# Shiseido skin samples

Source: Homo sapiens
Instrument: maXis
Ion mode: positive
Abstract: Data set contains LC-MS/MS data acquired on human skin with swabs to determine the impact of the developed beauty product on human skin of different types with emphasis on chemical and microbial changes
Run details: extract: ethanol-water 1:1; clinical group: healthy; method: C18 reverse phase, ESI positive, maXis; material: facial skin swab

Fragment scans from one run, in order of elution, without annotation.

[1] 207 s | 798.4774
strong (>30%): 103.077 133.089 147.096 169.099 211.029 221.133 231.087 283.187 292.328 315.085 375.129 384.063 413.231 611.039 625.650 645.089 668.493 680.647 702.805 704.705 708.150 750.427 765.420 781.476
medium (5-30%): 281.174 782.496 783.476 785.773

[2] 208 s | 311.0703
strong (>30%): 156.012 156.076
medium (5-30%): 92.049 108.042 139.109 155.079 163.115 171.060 173.080 181.051 200.074 209.091 211.145 218.025 232.082 245.102 251.902 269.063 294.915 295.147 303.092 309.164 309.223
weak (<5%): 154.063 247.105

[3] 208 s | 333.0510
strong (>30%): 207.051 216.123 250.936 294.916 312.888 313.043 330.892 331.138 331.212
medium (5-30%): 227.089 316.899 330.355

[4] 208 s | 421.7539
strong (>30%): 89.059 103.075 133.085 147.101 177.111
medium (5-30%): 104.077 151.096 162.111 173.098 175.097 191.126 195.109 199.094 221.135 239.143 283.176 284.180 340.219 340.889 345.184
weak (<5%): 102.066 127.091 146.094 155.101 160.089 217.121 222.144 243.150

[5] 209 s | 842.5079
strong (>30%): 89.057 103.074 133.084 177.114
medium (5-30%): 117.094 133.114 147.099 221.081 235.156 307.168 327.192 379.027 386.151 435.125 523.252 561.023 569.766 578.735 668.685 675.406 678.445 689.938 691.975 720.166 728.075 802.359 825.483 826.499

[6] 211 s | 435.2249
strong (>30%): 103.074 133.084 177.111
medium (5-30%): 87.041 89.057 89.074 102.064 103.135 107.064 124.079 131.070 147.101 162.107 179.078 199.121 221.140 239.151 265.165 277.848 283.176 318.051 327.205 332.973 341.217 416.826 428.864 433.232 435.230

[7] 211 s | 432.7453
strong (>30%): 89.058 103.075 133.084 177.111 202.110 219.125 364.125
medium (5-30%): 87.044 103.036 124.083 131.068 175.092 195.108 212.085 221.133 239.076 239.148 279.091 287.105 299.144 309.174 319.961 351.201 359.823 370.874 371.885 397.239 415.166

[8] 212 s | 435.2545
strong (>30%): 89.059 103.078 133.085 175.096 177.117 207.059 255.081
medium (5-30%): 179.067 182.991 219.122 253.043 264.961 265.163 272.955 295.109 301.827 314.854 325.802 350.875 351.220 360.828 372.976 393.235 393.291 397.011 399.851 433.290

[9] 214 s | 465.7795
strong (>30%): 89.058 103.075 133.086 177.112
medium (5-30%): 87.058 90.067 131.067 131.087 134.091 147.101 173.106 175.093 188.102 191.121 199.124 221.139 239.147 243.149 283.176 305.873 327.199 333.799 392.837 397.241 419.833 428.856 446.858 463.287

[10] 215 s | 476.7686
strong (>30%): 89.058 90.063 103.071 133.085 147.095 151.035 151.085 177.114 181.045 195.113 203.113 232.072 233.089 285.116 292.170 298.174 347.182 355.794 399.358 400.106 410.206 412.900 422.778 422.862 468.268 473.034 474.303 475.260

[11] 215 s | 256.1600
strong (>30%): 167.084
medium (5-30%): 149.135 152.059 153.064 166.074 168.086
weak (<5%): 129.100 144.942 189.194 236.946 237.018 238.981 239.067 253.104

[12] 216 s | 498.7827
strong (>30%): 103.074 133.084 147.104 177.112 490.284
medium (5-30%): 90.064 104.086 166.088 179.045 195.109 207.053 223.156 226.131 232.129 254.143 259.169 262.124 313.157 339.048 347.160 362.831 366.882 405.109 437.098 457.156 488.313 490.783 491.275

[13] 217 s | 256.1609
strong (>30%): 167.085
medium (5-30%): 163.151 165.073 166.983 190.093 200.937 205.957 236.972 256.164
weak (<5%): 109.914 237.945 245.975 252.945

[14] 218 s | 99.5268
strong (>30%): 79.018 88.022 97.004 97.026

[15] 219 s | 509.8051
strong (>30%): 89.058 103.074 133.084 147.100 498.495 507.498 508.003
medium (5-30%): 160.089 177.111 203.033 248.914 258.053 263.901 297.186 299.363 299.901 321.924 327.199 394.869 409.369 431.948 434.871 451.495 464.885 488.314 493.491 505.076 507.813

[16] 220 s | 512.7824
strong (>30%): 103.073 133.087 177.112 367.027 498.497 507.493
medium (5-30%): 89.067 116.058 117.090 118.086 147.099 166.088 167.092 217.121 219.130 253.015 283.162 319.171 331.890 343.834 353.215 355.929 412.150 424.353 427.931 442.995 448.870 475.259

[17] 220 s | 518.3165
strong (>30%): 498.488 507.492
medium (5-30%): 95.011 133.084 147.064 147.101 177.113 232.133 233.074 249.056 295.119 339.213 358.821 366.886 389.211 400.848 421.367 435.128 452.001 455.189 485.199 496.821 500.082 511.880 512.301 516.781

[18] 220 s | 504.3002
strong (>30%): 215.127
medium (5-30%): 87.045 150.972 177.112 201.115 205.096 212.134 216.124 233.064 236.963 261.161 295.277 297.337 305.831 338.899 341.240 343.866 380.037 411.938 434.010 441.150 441.900 448.501 448.820 485.275
weak (<5%): 340.125 369.923 417.198

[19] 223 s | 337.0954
strong (>30%): 233.870 258.898 271.952 274.890 275.898 280.825 308.906 318.903
medium (5-30%): 251.938

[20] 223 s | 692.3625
strong (>30%): 89.059 117.094 133.090 177.111 239.063 278.864 315.887 376.053 488.270 492.038 498.297 536.054 587.046 593.332 616.987 661.402 689.907 690.414
medium (5-30%): 89.101 304.086 340.680 349.700 402.971 420.330 428.674 458.314 458.905 495.259

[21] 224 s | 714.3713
strong (>30%): 89.058 133.085 155.096 164.968 181.040 227.128 343.103 396.972 410.920 467.028 471.764 476.132 479.815 595.143 702.726 703.393 703.898 711.396 711.929
medium (5-30%): 131.067 325.181 354.217 417.418 499.289 547.215 561.919 622.765 712.421

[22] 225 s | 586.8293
strong (>30%): 103.078 111.039 133.085 177.115 191.126 201.051 210.092 219.124 253.158 276.153 329.088 341.150 341.937 351.183 370.224 451.424 463.148 473.290 480.134 490.770 492.923 502.250 562.004 568.980 582.590 584.370 584.837
medium (5-30%): 310.056

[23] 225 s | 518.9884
strong (>30%): 133.089 151.077 177.107 189.041 205.090 227.051 233.069 277.092 282.969 283.091 338.827 416.147 449.985 452.843 457.267 497.272 497.600 498.494 498.595 498.997 503.914 504.261 504.603 507.497 509.002 516.512 518.993
medium (5-30%): 339.900

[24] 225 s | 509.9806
strong (>30%): 149.061 177.110 181.042 232.126 247.933 370.907 472.118 481.201 483.878 498.493 507.496
medium (5-30%): 143.102 178.019 200.144 216.131 232.027 244.095 265.964 321.831 342.919 370.834 374.006 386.475 390.187 447.995 450.857 453.961 483.348

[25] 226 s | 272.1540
strong (>30%): 167.086
medium (5-30%): 88.074 99.986 152.069 165.071 166.080 168.088 183.081 190.070 210.065 216.936 230.938 234.955 235.051 266.949
weak (<5%): 188.999 193.086

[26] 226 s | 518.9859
strong (>30%): 132.102 133.087 239.074 272.847 330.966 346.922 355.890 368.970 426.840 440.154 451.495 453.952 481.914 496.594 498.930 503.916 507.504 508.008 517.295
medium (5-30%): 229.931 259.088 348.952 366.878 434.935 442.478 445.006 504.261 508.529

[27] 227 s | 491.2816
strong (>30%): 89.060 133.085 177.113 199.139 215.123 278.107 279.817 369.019 477.486 488.318 489.323
medium (5-30%): 161.114 200.134 221.144 265.170 267.147 283.178 298.192 298.836 309.180 310.192 310.829 331.144 422.116 443.971 446.717 475.002 480.807

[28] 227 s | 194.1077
strong (>30%): 140.962 149.029 154.964 158.966 176.981
medium (5-30%): 118.999 156.972 165.053 174.984 177.042

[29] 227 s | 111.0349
strong (>30%): 87.001 87.944 88.022 99.009

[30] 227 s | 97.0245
strong (>30%): 87.001

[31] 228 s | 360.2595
strong (>30%): 241.178 243.184
medium (5-30%): 84.043 145.101 161.134 179.073 191.020 207.065 242.219 243.070 252.953 275.334 277.899 289.969 290.961 297.171 303.074 313.173 317.095 324.230 333.235 334.096 334.869 351.362 358.212
weak (<5%): 242.181 282.967 339.250

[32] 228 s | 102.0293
strong (>30%): 79.017 84.956 88.023 97.028
weak (<5%): 99.945

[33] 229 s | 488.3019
strong (>30%): 199.131 215.131
medium (5-30%): 100.075 125.095 216.136 291.856 297.027 303.076 342.369 343.110 350.884 351.376 351.863 352.064 384.969 387.952 390.864 407.373 413.306 433.951 450.863 458.805 460.301 464.883 468.236 470.999 471.282 474.744

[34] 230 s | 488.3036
strong (>30%): 199.133 215.125
medium (5-30%): 200.144 216.127 223.063 229.146 253.071 262.114 295.198 300.877 349.164 349.194 358.915 367.788 393.827 398.351 428.850 430.974 452.946 453.279 459.880 464.889 467.371 470.169 474.147 479.497 479.753 485.168

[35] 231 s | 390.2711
strong (>30%): 310.917 314.850 352.874 368.884 370.882
medium (5-30%): 124.086 150.025 179.105 271.193 273.858 296.844 297.333 302.190 309.910 316.856 324.355 332.867 334.869 336.855 338.316 342.248 353.876 360.260 372.901 373.238 374.995 375.281
weak (<5%): 365.854

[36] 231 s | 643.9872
strong (>30%): 89.060 117.091 149.059 157.100 199.074 224.144 257.185 277.099 294.181 297.060 298.182 334.108 334.386 372.756 374.029 379.460 429.099 434.038 472.396 488.838 497.814 519.318 532.328 554.706 600.055 604.801 621.192 639.354

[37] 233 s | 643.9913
strong (>30%): 133.087 155.067 183.058 230.865 234.082 289.828 359.363 382.056 387.138 409.239 424.148 430.306 432.112 434.171 445.939 455.133 469.320 490.047 497.514 507.296 533.167 534.009 544.885 556.547 599.261 623.991 631.404 636.764

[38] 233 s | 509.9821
strong (>30%): 321.921 498.490 507.495
medium (5-30%): 137.060 167.070 202.100 247.934 283.180 311.093 320.921 326.935 336.681 358.952 375.953 405.986 406.225 431.187 439.815 447.237 447.842 460.514 467.343 474.893 483.801 484.576 494.273 498.999 507.995

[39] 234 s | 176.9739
strong (>30%): 98.985 122.877 141.956 157.973 158.112 158.969 159.078 159.968 171.983

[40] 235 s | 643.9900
strong (>30%): 93.064 131.080 167.061 182.099 234.088 297.685 316.695 327.106 332.121 346.923 366.079 381.854 385.130 388.695 407.146 441.263 448.821 451.976 490.831 497.353 508.191 521.856 532.328 540.146 597.315 597.994 609.242 630.624

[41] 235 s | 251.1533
strong (>30%): 232.928 234.949 234.978
medium (5-30%): 117.086 202.098 214.912 216.943 233.970
weak (<5%): 116.965

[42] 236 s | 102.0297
strong (>30%): 84.960 90.528
medium (5-30%): 81.520 96.926 99.532

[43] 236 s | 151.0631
strong (>30%): 107.083 108.086
medium (5-30%): 133.001 134.937

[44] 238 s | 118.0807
strong (>30%): 88.588

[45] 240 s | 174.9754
strong (>30%): 96.991 104.076 105.033 169.952
medium (5-30%): 124.998

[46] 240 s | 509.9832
strong (>30%): 177.111 232.131 314.172 498.488 507.494
medium (5-30%): 87.044 178.109 221.140 226.957 228.032 232.853 261.129 267.166 323.812 344.756 352.200 371.236 392.811 397.235 415.897 421.331 440.805 444.140 450.358 452.870 470.837 498.658 507.990

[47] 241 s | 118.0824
strong (>30%): 100.024 110.975

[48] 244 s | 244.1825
strong (>30%): 226.179
medium (5-30%): 95.083 109.102 156.172 163.148 175.000 179.091 227.159 227.189

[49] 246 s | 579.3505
strong (>30%): 131.077 133.081 163.027 177.114 179.129 273.033 299.084 315.179 324.097 329.202 339.107 378.904 385.273 391.209 393.808 398.852 403.112 426.791 438.938 457.004 464.871 481.140 485.303 501.863 507.389 530.311 536.283 576.120

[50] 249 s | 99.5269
strong (>30%): 97.028

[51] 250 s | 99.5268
strong (>30%): 87.899 88.022 97.029
medium (5-30%): 80.992
